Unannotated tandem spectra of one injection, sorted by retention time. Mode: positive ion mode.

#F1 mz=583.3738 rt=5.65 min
583.373 / 999, 581.472 / 90, 581.419 / 101, 581.356 / 140, 581.323 / 64, 580.868 / 79, 580.417 / 81, 558.038 / 99
558.000 / 70, 505.279 / 72, 501.293 / 64, 419.373 / 70, 356.116 / 77, 330.739 / 79, 329.280 / 75, 311.227 / 61
285.104 / 68, 282.278 / 66, 277.075 / 75, 267.163 / 140, 235.205 / 68, 227.123 / 66, 223.933 / 64, 189.162 / 70
161.094 / 64, 127.148 / 94, 108.081 / 72, 83.082 / 75

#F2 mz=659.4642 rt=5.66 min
659.458 / 92, 657.485 / 179, 657.440 / 145, 657.077 / 204, 656.749 / 610, 656.542 / 77, 656.412 / 999, 656.081 / 649
554.377 / 65, 505.335 / 86, 496.333 / 62, 467.303 / 77, 447.290 / 74, 409.266 / 76, 389.258 / 91, 380.247 / 68
267.175 / 57, 244.165 / 152, 233.176 / 134, 221.135 / 57, 215.147 / 260, 206.143 / 78, 186.122 / 467, 175.134 / 177
157.099 / 100, 117.086 / 211, 115.075 / 67, 81.026 / 112

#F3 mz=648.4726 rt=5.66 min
646.502 / 51, 646.442 / 40, 645.471 / 41, 645.443 / 34, 505.338 / 34, 425.310 / 42, 367.263 / 36, 349.260 / 42
338.111 / 100, 337.106 / 999, 291.218 / 64, 278.992 / 46, 262.198 / 58, 234.181 / 34, 233.175 / 186, 204.151 / 34
195.146 / 40, 175.133 / 347, 166.126 / 42, 157.122 / 71, 146.109 / 47, 137.106 / 90, 117.088 / 304, 115.074 / 36
108.082 / 130, 99.077 / 95, 87.038 / 40

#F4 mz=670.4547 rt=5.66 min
670.457 / 999, 668.796 / 66, 668.734 / 23, 668.597 / 22, 668.531 / 40, 668.462 / 97, 668.401 / 22, 668.123 / 137
667.969 / 49, 667.908 / 26, 667.790 / 453, 667.461 / 352, 667.371 / 21, 667.144 / 20, 666.783 / 34, 661.680 / 21
649.466 / 24, 530.326 / 20, 407.194 / 27, 385.372 / 24, 365.138 / 45, 363.208 / 23, 345.160 / 30, 336.252 / 20
279.131 / 29, 222.139 / 19, 117.087 / 51, 89.056 / 41

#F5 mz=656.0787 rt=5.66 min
656.079 / 999, 654.458 / 102, 654.411 / 100, 653.522 / 98, 653.458 / 161, 563.377 / 130, 505.336 / 105, 447.297 / 153
389.254 / 215, 339.111 / 256, 338.108 / 228, 337.101 / 165, 291.221 / 99, 273.190 / 157, 244.166 / 100, 233.172 / 142
215.146 / 411, 186.122 / 194, 175.133 / 160, 166.125 / 307, 157.123 / 106, 137.106 / 212, 117.090 / 230, 115.077 / 109
108.082 / 188, 99.077 / 98, 87.037 / 109, 81.027 / 104

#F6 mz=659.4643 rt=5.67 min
657.492 / 322, 657.445 / 289, 657.078 / 316, 656.748 / 592, 656.408 / 999, 656.079 / 661, 621.411 / 113, 563.369 / 199
496.328 / 168, 483.370 / 131, 469.357 / 108, 447.292 / 147, 438.277 / 156, 409.269 / 175, 389.256 / 117, 302.208 / 164
273.185 / 363, 248.159 / 107, 247.830 / 213, 244.165 / 248, 233.173 / 107, 215.144 / 349, 213.120 / 103, 206.133 / 107
186.124 / 451, 175.130 / 363, 157.103 / 296, 117.088 / 472

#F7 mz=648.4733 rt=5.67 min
646.487 / 75, 645.460 / 88, 483.356 / 36, 447.298 / 36, 425.304 / 46, 367.270 / 57, 338.109 / 219, 337.106 / 999
332.255 / 36, 309.237 / 66, 291.218 / 84, 262.197 / 109, 234.182 / 53, 233.176 / 393, 231.161 / 40, 204.154 / 147
195.147 / 145, 175.131 / 543, 166.128 / 184, 157.121 / 158, 137.107 / 180, 133.083 / 40, 117.087 / 596, 115.073 / 187
108.082 / 509, 101.092 / 86, 99.077 / 144, 87.041 / 160

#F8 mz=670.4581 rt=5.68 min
670.458 / 999, 668.920 / 24, 668.802 / 43, 668.452 / 71, 668.119 / 160, 667.784 / 239, 667.589 / 19, 667.461 / 167
667.349 / 25, 667.097 / 19, 664.977 / 17, 647.075 / 19, 641.419 / 15, 612.398 / 16, 457.288 / 25, 429.084 / 39
401.213 / 19, 365.138 / 24, 352.251 / 16, 325.201 / 35, 271.079 / 22, 253.069 / 33, 244.169 / 23, 223.131 / 19
215.019 / 34, 197.008 / 22, 157.101 / 16

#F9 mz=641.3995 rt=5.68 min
639.723 / 462, 639.446 / 658, 639.379 / 598, 639.322 / 288, 638.599 / 288, 638.458 / 363, 638.407 / 454, 505.337 / 454
364.261 / 325, 349.767 / 280, 337.107 / 818, 325.202 / 999, 283.260 / 469, 273.188 / 318, 254.184 / 295, 253.199 / 288
233.177 / 833, 232.130 / 288, 201.170 / 325, 195.152 / 575, 188.101 / 371, 175.134 / 719, 166.127 / 401, 137.103 / 485
117.087 / 704, 108.084 / 560, 89.056 / 325, 87.040 / 371

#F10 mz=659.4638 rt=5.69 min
659.458 / 131, 657.485 / 420, 656.747 / 304, 656.409 / 180, 621.427 / 282, 603.409 / 148, 525.356 / 155, 505.334 / 242
448.299 / 139, 447.297 / 218, 438.292 / 137, 389.246 / 198, 302.713 / 185, 302.207 / 183, 273.185 / 389, 267.178 / 165
255.156 / 131, 247.831 / 151, 244.161 / 250, 233.175 / 224, 215.145 / 669, 186.121 / 999, 185.112 / 177, 175.132 / 304
157.101 / 175, 117.089 / 400, 115.072 / 180, 99.078 / 179

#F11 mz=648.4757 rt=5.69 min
645.475 / 105, 465.343 / 31, 447.295 / 41, 349.263 / 62, 338.107 / 229, 337.104 / 999, 309.225 / 59, 291.210 / 55
233.173 / 249, 204.153 / 164, 175.131 / 314, 166.126 / 204, 159.139 / 46, 157.122 / 141, 137.103 / 234, 135.098 / 34
117.088 / 375, 115.071 / 212, 108.082 / 320, 101.091 / 82, 99.077 / 121, 87.040 / 122

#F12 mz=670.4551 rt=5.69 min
670.453 / 999, 668.507 / 23, 668.455 / 106, 668.384 / 21, 668.125 / 181, 667.973 / 27, 667.782 / 241, 667.640 / 26
667.537 / 25, 667.455 / 231, 667.077 / 23, 612.388 / 27, 612.059 / 22, 457.279 / 22, 447.289 / 20, 396.339 / 20
389.248 / 20, 365.139 / 34, 353.304 / 33, 326.208 / 20, 273.179 / 21, 215.144 / 28, 186.124 / 24, 175.132 / 33
166.124 / 25, 117.088 / 35, 101.094 / 21, 87.039 / 24

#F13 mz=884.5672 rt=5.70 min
884.565 / 999, 883.050 / 50, 882.587 / 123, 882.551 / 114, 882.067 / 170, 881.607 / 75, 881.543 / 224, 881.047 / 15
880.606 / 276, 880.451 / 13, 839.608 / 14, 589.412 / 12, 397.332 / 12, 299.184 / 13, 265.159 / 13, 255.228 / 18
246.128 / 12, 243.119 / 17, 228.202 / 13, 227.199 / 44, 210.118 / 17, 199.121 / 15, 191.105 / 12, 177.117 / 31
171.135 / 32, 133.086 / 21, 131.059 / 17, 89.056 / 20

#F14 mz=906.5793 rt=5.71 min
906.582 / 999, 905.055 / 75, 904.663 / 37, 904.572 / 168, 904.058 / 481, 903.561 / 338, 902.638 / 41, 890.602 / 32
869.745 / 24, 561.359 / 34, 545.335 / 35, 533.285 / 27, 468.381 / 27, 441.218 / 27, 377.046 / 24, 367.208 / 24
356.198 / 30, 351.244 / 23, 331.187 / 24, 285.157 / 24, 283.267 / 29, 279.116 / 25, 227.203 / 64, 211.094 / 32
184.070 / 34, 176.784 / 24, 161.087 / 27, 123.117 / 27

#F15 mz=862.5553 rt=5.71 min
862.556 / 999, 861.055 / 42, 860.579 / 92, 860.539 / 79, 860.077 / 91, 860.030 / 104, 859.611 / 15, 859.534 / 156
858.628 / 12, 858.535 / 8, 858.475 / 8, 852.573 / 11, 840.023 / 11, 701.965 / 8, 599.505 / 9, 490.312 / 8
337.250 / 10, 312.299 / 11, 228.207 / 15, 227.199 / 34, 221.144 / 11, 213.124 / 9, 188.103 / 14, 177.110 / 20
166.087 / 11, 133.084 / 30, 108.083 / 9, 89.057 / 14

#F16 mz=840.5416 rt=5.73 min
840.541 / 999, 838.560 / 116, 838.058 / 97, 837.583 / 51, 837.522 / 114, 836.580 / 107, 836.515 / 7, 836.469 / 6
830.544 / 9, 808.059 / 6, 807.535 / 8, 758.751 / 7, 505.350 / 10, 485.295 / 8, 341.337 / 7, 276.163 / 6
232.133 / 6, 227.198 / 36, 221.134 / 11, 188.104 / 9, 177.114 / 10, 175.130 / 8, 166.089 / 7, 133.081 / 17
124.080 / 8, 89.055 / 11, 87.037 / 6, 85.098 / 6

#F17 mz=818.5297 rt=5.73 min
818.530 / 999, 817.010 / 22, 816.551 / 72, 816.507 / 50, 816.180 / 9, 816.048 / 71, 816.002 / 72, 815.505 / 100
814.579 / 11, 507.362 / 21, 506.358 / 10, 505.342 / 17, 338.109 / 7, 336.257 / 9, 281.242 / 8, 265.163 / 7
233.174 / 9, 227.200 / 39, 221.142 / 13, 215.141 / 8, 210.117 / 13, 209.110 / 7, 188.102 / 16, 177.109 / 26
144.074 / 11, 133.080 / 15, 89.054 / 17, 85.097 / 8

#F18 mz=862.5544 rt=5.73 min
862.553 / 999, 861.041 / 119, 860.982 / 37, 860.903 / 24, 860.531 / 137, 860.034 / 260, 859.537 / 261, 858.583 / 28
858.549 / 34, 836.480 / 24, 831.487 / 23, 830.049 / 26, 829.531 / 26, 819.018 / 36, 776.018 / 42, 620.831 / 29
615.412 / 26, 594.353 / 31, 547.318 / 23, 537.342 / 26, 506.389 / 26, 459.325 / 26, 333.183 / 32, 307.264 / 32
227.203 / 88, 179.147 / 24, 166.092 / 22, 117.088 / 27

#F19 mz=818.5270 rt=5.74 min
818.527 / 999, 816.551 / 89, 816.453 / 7, 816.045 / 109, 815.507 / 99, 814.586 / 11, 808.040 / 7, 785.515 / 8
639.349 / 7, 506.350 / 7, 505.346 / 15, 358.269 / 6, 353.308 / 9, 341.333 / 8, 337.094 / 6, 336.259 / 13
289.158 / 7, 265.163 / 7, 227.200 / 38, 199.122 / 7, 188.098 / 8, 177.109 / 9, 166.087 / 6, 144.076 / 7
134.092 / 6, 133.082 / 17, 117.089 / 6, 89.056 / 7

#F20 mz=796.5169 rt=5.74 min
796.515 / 999, 794.541 / 52, 794.387 / 7, 794.033 / 83, 793.998 / 65, 793.544 / 46, 793.497 / 43, 792.555 / 47
785.515 / 8, 471.330 / 7, 463.344 / 15, 460.324 / 8, 459.324 / 30, 365.139 / 7, 353.299 / 14, 341.354 / 6
337.106 / 11, 254.150 / 6, 245.150 / 9, 228.204 / 7, 227.200 / 29, 221.139 / 9, 210.117 / 7, 184.070 / 10
177.111 / 18, 133.084 / 27, 117.085 / 10, 89.056 / 16

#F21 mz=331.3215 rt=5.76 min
255.267 / 65, 197.226 / 143, 155.177 / 74, 141.160 / 146, 127.145 / 215, 125.129 / 43, 117.087 / 65, 113.129 / 257
99.114 / 315, 97.097 / 48, 86.103 / 54, 85.097 / 999, 83.083 / 35

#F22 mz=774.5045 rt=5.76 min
774.502 / 999, 772.962 / 10, 772.529 / 93, 772.471 / 15, 772.106 / 9, 772.022 / 70, 771.668 / 11, 771.576 / 9
771.489 / 28, 770.575 / 11, 763.521 / 9, 603.459 / 9, 445.373 / 14, 445.231 / 40, 442.371 / 9, 441.372 / 16
359.282 / 8, 353.308 / 16, 336.262 / 8, 283.166 / 9, 227.203 / 28, 221.144 / 12, 206.140 / 9, 177.111 / 35
166.089 / 16, 159.098 / 8, 133.081 / 22, 89.058 / 18

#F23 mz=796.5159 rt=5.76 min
796.514 / 999, 794.977 / 21, 794.537 / 82, 794.476 / 24, 794.035 / 63, 793.992 / 48, 793.562 / 27, 793.496 / 94
792.590 / 47, 785.534 / 24, 764.021 / 28, 463.380 / 28, 463.317 / 28, 445.373 / 39, 428.367 / 25, 427.356 / 23
354.323 / 20, 353.309 / 62, 337.105 / 75, 265.164 / 20, 232.127 / 22, 227.198 / 84, 177.113 / 19, 166.090 / 19
144.075 / 20, 137.058 / 27, 133.082 / 41, 89.059 / 18

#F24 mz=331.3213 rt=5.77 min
255.267 / 97, 198.229 / 43, 197.225 / 179, 155.178 / 97, 141.161 / 245, 127.145 / 282, 117.088 / 81, 113.129 / 360
111.114 / 40, 99.114 / 409, 97.097 / 41, 86.099 / 66, 85.097 / 999

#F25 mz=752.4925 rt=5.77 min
752.489 / 999, 750.510 / 75, 750.007 / 81, 749.517 / 13, 749.474 / 19, 748.535 / 6, 741.515 / 6, 423.321 / 12
421.256 / 13, 421.234 / 15, 354.310 / 7, 353.303 / 25, 341.344 / 6, 298.169 / 6, 265.167 / 7, 227.199 / 12
221.137 / 9, 215.093 / 6, 199.121 / 9, 188.104 / 11, 177.112 / 21, 155.099 / 10, 144.074 / 6, 134.089 / 7
133.083 / 15, 131.067 / 7, 124.079 / 5, 89.052 / 19

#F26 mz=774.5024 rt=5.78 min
774.502 / 999, 772.660 / 12, 772.531 / 85, 772.030 / 63, 771.968 / 40, 771.618 / 14, 771.477 / 47, 770.519 / 23
742.999 / 10, 741.988 / 11, 446.237 / 19, 445.230 / 49, 442.377 / 77, 441.374 / 140, 354.305 / 10, 353.303 / 31
351.226 / 16, 325.213 / 11, 311.299 / 11, 291.227 / 14, 283.168 / 18, 276.158 / 11, 254.143 / 12, 227.200 / 46
177.108 / 21, 175.095 / 12, 133.083 / 18, 89.057 / 39

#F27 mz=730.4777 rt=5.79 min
730.476 / 999, 728.501 / 62, 727.995 / 57, 727.443 / 14, 720.490 / 6, 719.983 / 10, 719.477 / 7, 593.349 / 7
377.219 / 7, 265.165 / 11, 227.200 / 6, 177.111 / 9, 144.076 / 8, 133.084 / 18, 89.057 / 7

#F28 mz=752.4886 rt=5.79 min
752.489 / 999, 750.514 / 52, 750.477 / 33, 750.009 / 87, 749.471 / 43, 748.559 / 10, 741.999 / 9, 741.495 / 12
719.984 / 12, 719.497 / 10, 421.228 / 8, 377.214 / 10, 353.308 / 12, 333.187 / 8, 255.229 / 12, 232.127 / 9
227.202 / 20, 221.137 / 13, 203.136 / 8, 199.128 / 9, 188.102 / 12, 177.110 / 15, 166.087 / 16, 144.076 / 11
133.083 / 27, 89.056 / 10

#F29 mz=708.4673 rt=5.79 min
708.463 / 999, 706.491 / 36, 705.986 / 58, 705.448 / 11, 697.474 / 13, 366.142 / 7, 365.133 / 48, 358.270 / 5
342.344 / 6, 265.172 / 6, 243.154 / 7, 221.138 / 13, 199.122 / 6, 177.110 / 31, 175.095 / 8, 166.090 / 10
144.076 / 6, 133.083 / 34, 124.078 / 10, 107.069 / 6, 89.055 / 22

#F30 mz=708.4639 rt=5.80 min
708.463 / 999, 706.481 / 53, 705.984 / 79, 705.427 / 7, 697.964 / 9, 697.473 / 8, 366.139 / 10, 365.136 / 54
232.126 / 6, 221.138 / 6, 188.102 / 6, 177.109 / 14, 166.088 / 6, 133.083 / 16, 117.090 / 7, 89.055 / 15

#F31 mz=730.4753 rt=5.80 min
730.476 / 999, 728.509 / 56, 727.983 / 50, 727.510 / 10, 727.453 / 22, 726.438 / 7, 720.487 / 9, 719.990 / 11
719.495 / 7, 699.496 / 8, 697.472 / 13, 686.444 / 7, 377.208 / 9, 293.195 / 6, 287.146 / 6, 276.152 / 9
251.035 / 7, 233.172 / 13, 232.126 / 9, 227.203 / 17, 188.103 / 9, 177.118 / 9, 175.128 / 10, 159.137 / 7
137.102 / 7, 133.083 / 46, 117.092 / 8, 89.055 / 7

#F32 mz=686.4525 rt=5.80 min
686.449 / 999, 684.472 / 49, 683.972 / 52, 675.457 / 7, 621.415 / 11, 563.379 / 8, 505.334 / 16, 447.291 / 10
445.273 / 7, 389.251 / 12, 331.222 / 9, 273.184 / 14, 244.166 / 21, 243.153 / 7, 221.136 / 22, 215.143 / 13
199.126 / 15, 186.122 / 29, 177.108 / 22, 175.130 / 23, 157.117 / 9, 157.103 / 10, 133.083 / 25, 117.087 / 23
101.094 / 7, 99.077 / 6, 89.055 / 12, 81.027 / 11

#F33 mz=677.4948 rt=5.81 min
675.468 / 162, 674.461 / 55, 366.135 / 196, 365.137 / 999, 338.102 / 61, 337.105 / 398, 314.243 / 94, 291.215 / 100
262.192 / 157, 254.139 / 74, 233.175 / 324, 232.126 / 58, 204.151 / 87, 195.146 / 68, 177.112 / 110, 175.132 / 262
166.126 / 260, 166.089 / 71, 157.122 / 64, 144.074 / 112, 137.103 / 139, 133.084 / 188, 117.088 / 335, 115.072 / 68
108.083 / 278, 101.092 / 91, 99.077 / 64, 89.054 / 104

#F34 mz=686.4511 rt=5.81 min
686.450 / 999, 684.473 / 63, 683.971 / 63, 675.955 / 8, 675.461 / 13, 563.375 / 11, 505.339 / 9, 447.294 / 10
389.248 / 8, 302.210 / 10, 273.188 / 11, 265.163 / 7, 244.164 / 22, 235.159 / 7, 233.175 / 9, 221.141 / 12
215.144 / 20, 186.122 / 20, 185.115 / 10, 177.111 / 22, 175.133 / 14, 157.101 / 11, 133.084 / 12, 117.087 / 23
115.071 / 9, 99.078 / 7, 89.055 / 11, 81.025 / 7

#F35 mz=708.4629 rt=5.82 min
708.463 / 999, 706.715 / 6, 706.487 / 58, 705.989 / 70, 705.436 / 13, 697.975 / 21, 675.955 / 11, 675.459 / 12
551.295 / 7, 549.318 / 7, 375.195 / 12, 366.140 / 25, 365.137 / 107, 320.690 / 7, 283.166 / 7, 281.136 / 7
276.153 / 7, 265.161 / 11, 233.174 / 6, 227.196 / 13, 177.108 / 9, 157.113 / 7, 145.084 / 6, 144.076 / 12
137.107 / 7, 133.084 / 15, 117.086 / 8, 89.053 / 22

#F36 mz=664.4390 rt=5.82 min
664.437 / 999, 662.456 / 53, 661.960 / 40, 661.465 / 7, 653.948 / 14, 653.446 / 11, 496.342 / 7, 467.304 / 8
409.771 / 6, 365.139 / 6, 358.268 / 7, 287.180 / 5, 265.162 / 7, 232.122 / 10, 221.136 / 11, 210.114 / 8
199.130 / 7, 186.121 / 15, 177.110 / 28, 175.131 / 6, 161.114 / 6, 155.098 / 10, 133.084 / 21, 124.076 / 6
117.088 / 6, 99.078 / 7, 89.056 / 19, 83.080 / 5

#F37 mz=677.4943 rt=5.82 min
675.977 / 64, 675.460 / 121, 425.315 / 44, 377.211 / 44, 366.141 / 212, 365.135 / 999, 338.106 / 100, 337.106 / 345
320.181 / 45, 291.715 / 49, 291.213 / 56, 262.199 / 94, 233.174 / 126, 204.154 / 239, 188.102 / 56, 177.107 / 52
175.130 / 121, 166.126 / 141, 166.088 / 58, 157.122 / 68, 137.104 / 146, 133.083 / 88, 117.087 / 220, 115.073 / 58
108.082 / 152, 99.077 / 52, 89.055 / 91, 87.038 / 60

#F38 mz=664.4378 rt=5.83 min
664.437 / 999, 662.456 / 46, 661.959 / 51, 653.952 / 15, 653.445 / 12, 341.340 / 6, 221.139 / 9, 177.110 / 10
175.132 / 8, 166.091 / 6, 133.082 / 15, 117.090 / 7, 89.054 / 9

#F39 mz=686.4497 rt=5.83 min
686.451 / 999, 684.471 / 45, 683.971 / 74, 563.372 / 42, 505.326 / 17, 503.322 / 21, 447.300 / 32, 389.247 / 17
311.186 / 16, 302.211 / 19, 273.185 / 19, 244.167 / 20, 233.173 / 41, 215.144 / 65, 214.136 / 38, 206.136 / 17
188.105 / 17, 186.123 / 62, 185.116 / 42, 176.133 / 19, 175.131 / 25, 173.115 / 24, 157.121 / 21, 133.082 / 19
117.090 / 32, 115.072 / 31, 99.076 / 19, 89.055 / 18

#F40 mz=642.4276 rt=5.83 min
642.424 / 999, 640.447 / 19, 639.947 / 45, 639.452 / 7, 639.392 / 8, 631.945 / 9, 631.433 / 6, 337.106 / 8
333.188 / 7, 325.203 / 8, 291.212 / 9, 227.135 / 5, 221.136 / 14, 199.125 / 6, 188.101 / 9, 177.110 / 11
175.129 / 17, 166.124 / 5, 166.090 / 7, 155.098 / 6, 144.075 / 6, 137.103 / 11, 133.084 / 17, 117.089 / 30
115.072 / 8, 108.082 / 17, 89.054 / 14, 87.038 / 7

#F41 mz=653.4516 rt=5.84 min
651.421 / 36, 650.408 / 98, 563.372 / 43, 505.337 / 82, 447.296 / 74, 389.257 / 40, 338.109 / 186, 337.105 / 999
273.187 / 49, 244.165 / 69, 233.172 / 91, 224.169 / 48, 215.145 / 57, 195.804 / 44, 195.150 / 58, 186.122 / 59
177.111 / 54, 175.130 / 95, 166.126 / 112, 157.120 / 41, 137.104 / 79, 133.081 / 43, 117.087 / 106, 115.070 / 67
108.082 / 156, 99.076 / 76, 89.056 / 79, 87.039 / 42

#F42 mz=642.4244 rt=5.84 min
642.424 / 999, 640.445 / 27, 639.944 / 46, 631.928 / 9, 631.429 / 7, 609.427 / 5, 325.200 / 6, 291.219 / 5
233.174 / 23, 221.139 / 9, 204.151 / 8, 177.110 / 11, 175.132 / 32, 166.126 / 12, 166.089 / 8, 157.121 / 11
137.104 / 13, 133.084 / 10, 117.088 / 39, 115.073 / 10, 108.083 / 25, 101.093 / 8, 101.056 / 6, 99.075 / 12
89.056 / 11, 87.039 / 10

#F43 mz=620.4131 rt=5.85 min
620.411 / 999, 618.440 / 34, 617.935 / 32, 617.427 / 10, 609.923 / 14, 558.019 / 46, 541.007 / 10, 540.008 / 139
477.990 / 59, 475.994 / 30, 455.987 / 23, 415.973 / 13, 413.979 / 29, 393.974 / 29, 351.957 / 18, 349.965 / 10
331.952 / 17, 309.952 / 11, 290.929 / 11, 289.944 / 10, 248.981 / 10, 246.919 / 13, 245.937 / 11, 243.149 / 18
199.126 / 10, 177.110 / 30, 133.085 / 26, 89.055 / 14

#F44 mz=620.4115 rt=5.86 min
620.411 / 999, 618.435 / 39, 617.933 / 56, 617.441 / 7, 609.923 / 9, 609.419 / 14, 558.016 / 41, 541.013 / 8
540.005 / 93, 477.992 / 30, 475.992 / 18, 457.983 / 8, 455.986 / 18, 415.972 / 9, 413.975 / 18, 393.971 / 20
349.962 / 9, 331.955 / 15, 329.958 / 7, 290.928 / 9, 289.943 / 14, 287.945 / 10, 247.932 / 12, 245.937 / 9
221.136 / 7, 177.109 / 10, 133.084 / 11, 89.057 / 7

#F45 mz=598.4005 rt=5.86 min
598.398 / 999, 596.477 / 5, 596.425 / 33, 595.916 / 26, 595.445 / 6, 595.414 / 7, 595.376 / 5, 587.913 / 8
587.412 / 14, 461.263 / 7, 417.236 / 6, 309.190 / 5, 243.156 / 10, 232.131 / 5, 221.135 / 20, 199.125 / 12
188.105 / 6, 177.110 / 34, 155.097 / 11, 144.075 / 12, 134.086 / 7, 133.083 / 27, 99.114 / 6, 89.056 / 17

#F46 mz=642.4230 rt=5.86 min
642.424 / 999, 640.443 / 22, 639.947 / 36, 639.476 / 21, 609.931 / 29, 609.417 / 21, 483.352 / 14, 483.283 / 23
337.104 / 22, 325.200 / 17, 291.216 / 19, 262.194 / 14, 254.143 / 19, 234.178 / 16, 233.177 / 56, 204.149 / 20
195.145 / 18, 188.100 / 18, 177.112 / 17, 175.132 / 80, 157.122 / 40, 137.104 / 38, 133.082 / 25, 117.087 / 56
115.071 / 15, 108.082 / 65, 101.093 / 15, 99.078 / 34

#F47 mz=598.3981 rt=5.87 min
598.398 / 999, 596.501 / 5, 596.421 / 19, 596.366 / 7, 595.920 / 24, 587.908 / 10, 587.409 / 11, 243.148 / 7
188.102 / 8, 177.108 / 15, 166.090 / 8, 155.095 / 5, 144.073 / 9, 133.083 / 21, 97.099 / 5, 89.055 / 9

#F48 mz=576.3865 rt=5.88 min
576.386 / 999, 574.410 / 14, 573.910 / 19, 565.910 / 10, 565.386 / 7, 439.258 / 9, 365.137 / 7, 337.107 / 31
336.262 / 5, 276.155 / 9, 265.169 / 6, 261.113 / 11, 232.129 / 12, 221.137 / 19, 199.126 / 6, 177.111 / 39
155.095 / 8, 146.094 / 10, 144.074 / 9, 141.168 / 5, 134.088 / 7, 133.084 / 34, 89.056 / 13, 85.097 / 10

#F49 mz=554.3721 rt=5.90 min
554.372 / 999, 552.637 / 35, 552.390 / 9, 551.632 / 126, 551.357 / 17, 550.626 / 23, 543.877 / 23, 543.379 / 11
472.368 / 11, 417.734 / 18, 358.774 / 9, 337.102 / 9, 336.261 / 8, 298.349 / 16, 297.051 / 8, 295.223 / 14
278.211 / 8, 277.215 / 10, 243.142 / 9, 221.140 / 9, 210.121 / 10, 183.216 / 9, 177.105 / 15, 166.089 / 19
144.075 / 10, 133.098 / 10, 102.063 / 8, 89.056 / 29

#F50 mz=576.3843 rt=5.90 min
576.386 / 999, 574.421 / 26, 574.178 / 20, 573.928 / 31, 573.363 / 32, 573.313 / 18, 565.886 / 25, 565.405 / 18
558.526 / 29, 543.402 / 28, 405.366 / 26, 396.231 / 20, 337.106 / 102, 329.305 / 27, 277.217 / 70, 271.267 / 29
265.253 / 19, 259.208 / 19, 243.121 / 20, 215.144 / 20, 189.112 / 18, 177.112 / 31, 166.082 / 19, 157.124 / 18
133.084 / 42, 117.095 / 18, 103.074 / 19, 89.056 / 19

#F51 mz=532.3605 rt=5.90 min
532.361 / 999, 530.392 / 16, 529.402 / 12, 521.344 / 11, 512.394 / 11, 473.328 / 11, 451.312 / 10, 420.113 / 10
405.022 / 11, 342.206 / 11, 318.787 / 15, 254.155 / 13, 253.992 / 10, 243.154 / 13, 222.154 / 11, 221.138 / 36
210.116 / 14, 199.121 / 29, 177.115 / 29, 173.085 / 11, 166.088 / 17, 155.095 / 18, 146.092 / 18, 134.064 / 10
133.084 / 77, 127.144 / 17, 111.114 / 10, 89.055 / 26

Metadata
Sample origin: Homo sapiens
Instrument: maXis
Run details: clinical group: healthy; material: skin
Data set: DrugMetabolism
Accession: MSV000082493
